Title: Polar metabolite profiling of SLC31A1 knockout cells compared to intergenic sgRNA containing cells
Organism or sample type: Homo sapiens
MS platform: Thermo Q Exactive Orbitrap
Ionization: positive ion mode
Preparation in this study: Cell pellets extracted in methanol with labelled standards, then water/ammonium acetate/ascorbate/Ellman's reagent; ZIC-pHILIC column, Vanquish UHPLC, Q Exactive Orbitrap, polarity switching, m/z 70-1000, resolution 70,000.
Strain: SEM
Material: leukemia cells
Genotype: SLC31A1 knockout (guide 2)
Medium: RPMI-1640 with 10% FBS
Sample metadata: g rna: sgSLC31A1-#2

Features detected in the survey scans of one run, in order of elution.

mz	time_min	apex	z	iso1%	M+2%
277.103	11.97	3.4e5	-	-	-
247.045	11.97	3.1e5	-	-	-
259.092	11.97	1.5e5	-	-	-
590.089	11.97	1.1e5	-	-	-
290.050	11.99	1.0e6	1	11	-
248.076	11.99	9.0e5	1	10	-
264.071	11.99	5.0e5	-	-	-
354.103	11.99	1.5e5	-	-	-
175.024	11.99	1.4e5	-	-	-
282.082	11.99	1.3e5	-	-	-
238.055	11.99	1.2e5	-	-	-
171.029	11.99	1.2e5	-	-	-
164.067	12.01	5.6e5	1	11	-
289.066	12.01	1.4e5	-	-	-
217.045	12.03	7.3e5	1	9	-
502.002	12.03	5.8e5	1	13	-
322.076	12.03	5.7e5	1	11	-
195.025	12.03	3.5e5	-	-	-
523.971	12.03	1.6e5	-	-	-
82.014	12.03	1.0e5	-	-	-
210.061	12.05	4.0e5	-	-	-
506.958	12.05	2.5e5	-	-	-
193.034	12.05	2.1e5	-	-	-
124.041	12.05	1.1e5	-	-	-
236.051	12.05	1.1e5	-	-	-
290.072	12.05	1.0e5	-	-	-
212.078	12.05	1.0e5	-	-	-
506.943	12.07	4.4e5	1	29	21
319.077	12.07	1.5e5	-	-	-
212.012	12.07	1.4e5	-	-	-
226.180	12.07	1.2e5	-	-	-
205.086	12.07	1.1e5	-	-	-
215.016	12.09	9.9e5	-	-	-
547.972	12.09	3.9e5	1	29	21
164.103	12.09	3.7e5	-	-	-
250.988	12.09	2.0e5	-	-	-
528.926	12.09	1.1e5	-	-	-
245.077	12.11	7.1e5	1	10	-
263.087	12.13	1.0e6	1	10	-
249.072	12.15	3.7e5	-	-	-
374.974	12.15	1.1e5	-	-	-
444.031	12.17	4.6e5	1	14	-
243.011	12.17	3.9e5	-	-	-
416.066	12.19	1.0e5	-	-	-
333.021	12.21	4.5e5	1	12	-
129.018	12.21	2.0e5	-	-	-
398.129	12.21	1.2e5	-	-	-
183.029	12.23	5.2e5	1	9	-
277.055	12.23	3.4e5	-	-	-
212.056	12.23	2.9e5	-	-	-
194.045	12.23	2.1e5	-	-	-
312.092	12.25	5.1e5	1	13	-
142.939	12.25	2.1e5	-	-	-
318.051	12.25	1.9e5	-	-	-
228.196	12.27	4.8e5	-	-	-
164.921	12.27	1.3e5	-	-	-
212.179	12.27	1.2e5	-	-	-
294.081	12.29	1.6e5	-	-	-
364.202	12.32	1.2e5	-	-	-
189.160	12.34	8.8e5	-	-	-
483.991	12.34	7.1e5	1	13	-
286.053	12.34	2.0e5	-	-	-
377.068	12.34	1.5e5	-	-	-
245.026	12.34	1.4e5	-	-	-
230.990	12.34	1.3e5	-	-	-
112.050	12.36	3.9e5	-	-	-
160.076	12.36	2.4e5	-	-	-
236.998	12.36	1.1e5	-	-	-
505.959	12.40	2.9e5	-	-	-
369.249	12.42	2.7e5	1	21	-
185.128	12.42	1.7e5	-	-	-
147.080	12.42	1.1e5	-	-	-
149.060	12.44	1.3e5	-	-	-
142.086	12.46	1.3e5	-	-	-
235.092	12.48	2.8e5	-	-	-
606.084	12.48	1.0e5	-	-	-
389.032	12.50	3.6e5	-	-	-
384.077	12.50	1.7e5	-	-	-
212.081	12.52	1.1e5	-	-	-
126.091	12.54	1.3e5	-	-	-
301.016	12.60	1.2e5	-	-	-
212.014	12.60	1.1e5	-	-	-
633.160	12.62	3.1e5	1	27	-
476.198	12.62	1.1e5	-	-	-
539.163	12.64	5.1e5	1	25	-
350.056	12.64	2.1e5	-	-	-
288.082	12.64	1.6e5	-	-	-
289.066	12.64	1.5e5	-	-	-
245.077	12.64	1.2e5	-	-	-
212.081	12.64	1.1e5	-	-	-
159.040	12.66	1.5e5	-	-	-
212.081	12.70	1.0e5	-	-	-
212.176	12.72	1.2e5	-	-	-
115.087	12.74	3.8e5	-	-	-
235.080	12.74	3.3e5	-	-	-
277.094	12.74	1.4e5	-	-	-
316.188	12.74	1.2e5	-	-	-
424.101	12.79	3.4e5	1	15	-
464.940	12.81	2.1e5	1	20	-
988.820	12.81	1.9e5	-	-	-
259.939	12.81	1.5e5	-	-	-
302.989	12.81	1.4e5	-	-	-
243.965	12.83	8.8e5	1	7	5
261.121	12.83	5.9e5	1	14	-
483.972	12.83	2.2e5	-	-	-
988.585	12.85	1.8e5	-	-	-
243.158	12.85	1.2e5	-	-	-
284.991	12.87	3.3e5	-	-	-
304.023	12.89	2.2e5	1	24	-
988.881	12.89	1.3e5	-	-	-
144.102	12.93	1.0e6	1	8	-
236.072	12.93	1.6e5	-	-	-
988.410	12.93	1.4e5	-	-	-
988.467	12.93	1.1e5	-	-	-
827.752	12.95	1.1e5	-	-	-
250.051	12.97	9.9e5	-	-	-
988.643	12.97	1.8e5	-	-	-
988.939	12.97	1.4e5	1	23	-
988.763	12.99	2.2e5	-	-	-
252.049	12.99	9.7e4	-	-	-
523.998	13.03	1.0e6	1	11	-
545.966	13.03	2.6e5	1	29	21
563.976	13.03	2.1e5	1	22	-
152.056	13.03	1.6e5	-	-	-
212.081	13.03	1.1e5	-	-	-
213.000	13.05	2.3e5	-	-	-
586.993	13.05	2.1e5	1	29	-
255.097	13.05	1.1e5	-	-	-
175.144	13.05	1.0e5	-	-	-
988.527	13.07	2.0e5	-	-	-
545.982	13.07	1.0e5	-	-	-
243.011	13.11	1.2e5	-	-	-
399.100	13.17	1.3e5	-	-	-
405.027	13.21	1.1e5	-	-	-
933.889	13.21	1.1e5	-	-	-
247.166	13.25	4.5e5	-	-	-
714.892	13.29	2.1e5	-	-	-
933.611	13.29	1.0e5	-	-	-
715.060	13.43	1.3e5	-	-	-
714.975	13.43	1.1e5	-	-	-
193.095	13.45	1.5e5	-	-	-
779.425	13.47	1.3e5	-	-	-
216.632	13.51	2.9e5	-	-	-
714.808	13.53	2.5e5	-	-	-
254.996	13.55	1.5e5	-	-	-
714.558	13.57	2.3e5	-	-	-
147.113	13.59	1.0e6	-	-	-
714.474	13.59	1.4e5	-	-	-
130.086	13.61	1.1e6	-	-	-
779.608	13.61	1.4e5	-	-	-
714.725	13.63	3.1e5	-	-	-
714.641	13.67	2.4e5	-	-	-
176.092	13.67	1.2e5	-	-	-
714.808	13.71	2.4e5	-	-	-
715.142	13.71	9.9e4	-	-	-
129.102	13.73	1.4e5	-	-	-
779.516	13.73	1.2e5	-	-	-
90.095	13.77	6.4e5	-	-	-
84.081	13.77	2.3e5	-	-	-
659.746	13.77	1.3e5	-	-	-
714.976	13.79	1.6e5	-	-	-
136.100	13.81	3.9e5	-	-	-
161.096	13.81	2.6e5	-	-	-
366.214	13.81	1.9e5	-	-	-
388.022	13.81	1.2e5	-	-	-
358.200	13.81	1.1e5	-	-	-
154.124	13.83	5.8e5	-	-	-
366.040	13.83	3.2e5	1	14	-
276.071	13.83	2.7e5	-	-	-
194.045	13.83	2.5e5	-	-	-
286.055	13.83	2.1e5	-	-	-
212.056	13.83	1.8e5	-	-	-
258.061	13.83	1.4e5	-	-	-
385.072	13.83	1.3e5	-	-	-
199.091	13.83	1.1e5	-	-	-
425.140	13.83	9.7e4	-	-	-
304.066	13.85	6.9e5	1	15	-
102.055	13.85	6.8e5	-	-	-
555.146	13.85	5.9e5	1	25	-
154.130	13.85	1.5e5	-	-	-
407.054	13.85	1.2e5	-	-	-
665.127	13.85	1.0e5	-	-	-
360.032	13.87	8.5e5	1	13	6
135.088	13.87	1.3e5	-	-	-
128.071	13.87	9.7e4	-	-	-
218.186	13.96	5.4e5	-	-	-
186.961	13.98	1.1e5	-	-	-
405.199	14.00	1.5e5	-	-	-
130.097	14.12	7.1e5	-	-	-
70.065	14.12	2.4e5	-	-	-
72.081	14.14	5.0e5	-	-	-
175.109	14.18	4.1e5	-	-	-
199.143	14.18	1.4e5	-	-	-
234.185	14.22	1.4e5	-	-	-
185.118	14.24	3.7e5	-	-	-
185.117	14.24	1.4e5	-	-	-
262.144	14.24	1.1e5	-	-	-
175.059	14.26	3.1e5	-	-	-
714.808	14.26	1.9e5	-	-	-
138.105	14.28	9.0e5	-	-	-
175.111	14.28	8.6e5	-	-	-
70.065	14.28	5.6e5	-	-	-
175.182	14.28	2.9e5	-	-	-
396.214	14.28	1.6e5	-	-	-
73.065	14.28	1.3e5	-	-	-
386.206	14.30	2.7e5	-	-	-
253.096	14.30	1.7e5	-	-	-
277.180	14.30	1.4e5	-	-	-
184.130	14.32	1.0e6	-	-	-
129.139	14.32	9.2e5	-	-	-
116.071	14.32	6.4e5	1	8	-
197.101	14.32	3.8e5	-	-	-
329.005	14.32	3.5e5	-	-	-
112.112	14.32	2.0e5	-	-	-
237.081	14.32	1.0e5	-	-	-
75.075	14.34	3.2e5	-	-	-
157.108	14.34	2.5e5	-	-	-
207.109	14.34	2.5e5	-	-	-
185.193	14.34	2.3e5	-	-	-
122.084	14.34	2.2e5	-	-	-
138.105	14.36	1.0e6	-	-	-
175.129	14.36	3.5e5	-	-	-
175.107	14.36	2.7e5	-	-	-
127.098	14.36	2.2e5	-	-	-
112.087	14.36	2.2e5	-	-	-
710.219	14.36	1.1e5	-	-	-
167.104	14.38	9.4e5	-	-	-
160.181	14.38	2.0e5	-	-	-
219.083	14.38	1.9e5	-	-	-
186.134	14.38	1.6e5	-	-	-
167.117	14.38	1.5e5	-	-	-
331.002	14.38	1.3e5	-	-	-
263.104	14.38	1.2e5	-	-	-
109.101	14.40	2.4e5	-	-	-
220.133	14.40	1.8e5	-	-	-
311.269	14.40	1.1e5	-	-	-
175.143	14.40	9.9e4	-	-	-
185.062	14.42	2.1e5	-	-	-
159.096	14.42	1.3e5	-	-	-
238.115	14.42	1.0e5	-	-	-
185.141	14.42	1.0e5	-	-	-
120.095	14.42	9.8e4	-	-	-
147.168	14.44	2.7e5	-	-	-
136.103	14.44	1.6e5	-	-	-
338.341	14.44	1.3e5	-	-	-
400.886	14.44	1.0e5	-	-	-
185.119	14.46	5.5e5	-	-	-
277.199	14.46	3.5e5	-	-	-
327.008	14.46	3.2e5	-	-	-
185.196	14.46	2.0e5	-	-	-
709.932	14.46	1.4e5	-	-	-
714.474	14.48	2.0e5	-	-	-
252.163	14.54	1.4e5	-	-	-
714.726	14.56	1.1e5	-	-	-
714.642	14.56	9.7e4	-	-	-
170.118	14.62	1.1e5	-	-	-
189.135	14.78	6.9e5	-	-	-
714.558	14.80	1.0e5	-	-	-
129.139	14.84	6.3e5	-	-	-
124.087	14.84	3.7e5	-	-	-
145.108	14.88	1.4e5	-	-	-
214.071	14.90	1.0e5	-	-	-
147.076	15.10	1.2e5	-	-	-
193.095	15.18	2.0e5	-	-	-
124.041	15.26	1.0e5	-	-	-
284.870	15.50	3.7e5	-	-	-
336.915	15.52	1.3e5	-	-	-
306.851	15.52	1.2e5	-	-	-
262.888	15.54	8.8e5	-	-	-
325.896	15.54	9.9e4	-	-	-
166.071	15.56	3.0e5	-	-	-
342.854	15.58	4.3e5	-	-	-
364.836	15.60	1.8e5	-	-	-
148.060	15.62	2.1e5	-	-	-
212.106	15.68	1.9e5	-	-	-
417.865	15.78	1.8e5	-	-	-
119.081	15.92	1.1e5	-	-	-
277.094	16.00	1.4e5	-	-	-
261.121	16.40	5.4e5	-	-	-
375.937	16.40	2.4e5	1	18	-
311.944	16.48	1.5e5	1	18	-
280.983	16.48	1.2e5	-	-	-
73.065	16.52	1.4e5	-	-	-
172.133	16.62	1.1e6	-	-	-
221.017	16.64	1.1e5	-	-	-
176.103	16.66	1.7e5	-	-	-
117.066	16.70	1.2e5	-	-	-
378.900	16.74	1.2e5	-	-	-
89.107	16.86	4.3e5	-	-	-
209.069	16.90	1.4e5	-	-	-
72.081	16.92	6.6e5	-	-	-
274.994	16.94	1.4e5	-	-	-
256.983	17.00	1.3e5	-	-	-
173.117	17.02	1.6e5	-	-	-
147.169	17.11	2.8e5	-	-	-
351.937	17.13	2.4e5	-	-	-
172.133	17.17	1.1e6	-	-	-
164.103	17.23	2.0e5	-	-	-
193.095	17.25	4.2e5	-	-	-
405.199	17.25	1.9e5	-	-	-
163.071	17.25	1.5e5	-	-	-
172.133	17.27	1.1e6	-	-	-
452.880	17.27	1.7e5	-	-	-
198.001	17.27	1.4e5	-	-	-
335.157	17.29	9.9e4	1	25	-
129.139	17.43	6.9e5	-	-	-
374.903	17.45	3.8e5	-	-	-
197.017	17.45	1.7e5	-	-	-
75.055	17.49	2.2e5	-	-	-
273.960	17.51	1.0e5	-	-	-
250.051	17.57	7.8e5	1	7	-
143.040	17.59	5.4e5	-	-	-
105.066	17.59	1.1e5	-	-	-
297.960	17.61	2.0e5	-	-	-
438.841	17.65	1.4e5	-	-	-
172.133	17.69	1.1e6	-	-	-
165.087	17.71	1.0e6	1	6	-
296.926	17.71	2.5e5	-	-	-
119.040	17.71	1.2e5	-	-	-
186.944	17.73	2.4e5	1	16	18
226.936	17.75	1.7e5	-	-	-
218.949	17.75	1.2e5	-	-	-
362.897	17.75	1.0e5	-	-	-
292.908	17.77	1.8e5	-	-	-
250.891	17.77	1.4e5	-	-	-
290.884	17.77	1.3e5	-	-	-
358.879	17.79	1.2e5	-	-	-
464.843	17.79	1.1e5	-	-	-
398.872	17.79	1.0e5	-	-	-
316.188	17.85	3.9e5	-	-	-
250.177	17.87	1.3e5	-	-	-
160.181	17.89	2.1e5	-	-	-
194.115	17.91	6.2e5	1	11	-
199.180	17.91	1.3e5	-	-	-
253.059	17.99	2.1e5	-	-	-
352.900	17.99	1.2e5	-	-	-
162.953	17.99	1.0e5	-	-	-
484.895	18.01	1.6e5	-	-	-
970.745	18.01	1.1e5	-	-	-
939.747	18.01	1.0e5	-	-	-
404.886	18.03	1.9e5	-	-	-
758.818	18.03	1.8e5	-	-	-
848.718	18.03	1.2e5	-	-	-
440.943	18.03	1.1e5	-	-	-
315.906	18.03	1.1e5	-	-	-
928.757	18.05	4.8e5	-	-	-
687.800	18.05	3.1e5	-	-	-
235.080	18.05	3.0e5	-	-	-
286.928	18.05	2.9e5	-	-	-
128.968	18.05	2.3e5	-	-	-
340.860	18.05	2.2e5	-	-	-
235.012	18.05	2.0e5	-	-	-
316.920	18.05	1.8e5	-	-	-
275.030	18.05	1.8e5	-	-	-
131.106	18.05	1.6e5	-	-	-
213.036	18.05	1.4e5	-	-	-
656.831	18.05	1.1e5	-	-	-
128.986	18.05	1.1e5	-	-	-
354.895	18.07	1.0e6	-	-	-
274.925	18.07	4.5e5	-	-	-
844.772	18.07	3.7e5	-	-	-
403.885	18.07	3.3e5	-	-	-
778.827	18.07	3.2e5	-	-	-
729.791	18.07	2.9e5	-	-	-
954.682	18.07	2.6e5	-	-	-
932.701	18.07	2.3e5	-	-	-
593.831	18.07	1.9e5	-	-	-
136.021	18.07	1.4e5	-	-	-
897.755	18.07	1.3e5	-	-	-
254.932	18.07	1.1e5	-	-	-
660.779	18.07	1.1e5	-	-	-
906.775	18.08	1.1e6	1	12	-
884.792	18.08	9.1e5	1	15	-
213.110	18.08	5.9e5	-	-	-
623.827	18.08	5.4e5	-	-	-
707.809	18.08	5.2e5	-	-	-
643.837	18.08	4.9e5	-	-	-
711.755	18.08	4.8e5	-	-	-
696.818	18.08	4.8e5	-	-	-
466.841	18.08	4.5e5	-	-	-
166.975	18.08	4.5e5	-	-	-
252.025	18.08	3.7e5	-	-	-
749.799	18.08	3.5e5	-	-	-
435.855	18.08	2.9e5	-	-	-
895.782	18.08	2.8e5	-	-	-
213.146	18.08	2.7e5	-	-	-
817.719	18.08	2.2e5	-	-	-
112.112	18.08	1.9e5	-	-	-
674.836	18.08	1.8e5	-	-	-
426.868	18.08	1.7e5	-	-	-
751.772	18.08	1.6e5	-	-	-
762.762	18.08	1.6e5	-	-	-
910.720	18.08	1.5e5	-	-	-
447.347	18.08	1.5e5	-	-	-
317.916	18.08	1.3e5	-	-	-
721.776	18.08	1.2e5	-	-	-
208.944	18.08	1.2e5	-	-	-
215.125	18.08	1.1e5	-	-	-
292.920	18.08	1.1e5	-	-	-
73.196	18.08	1.1e5	-	-	-
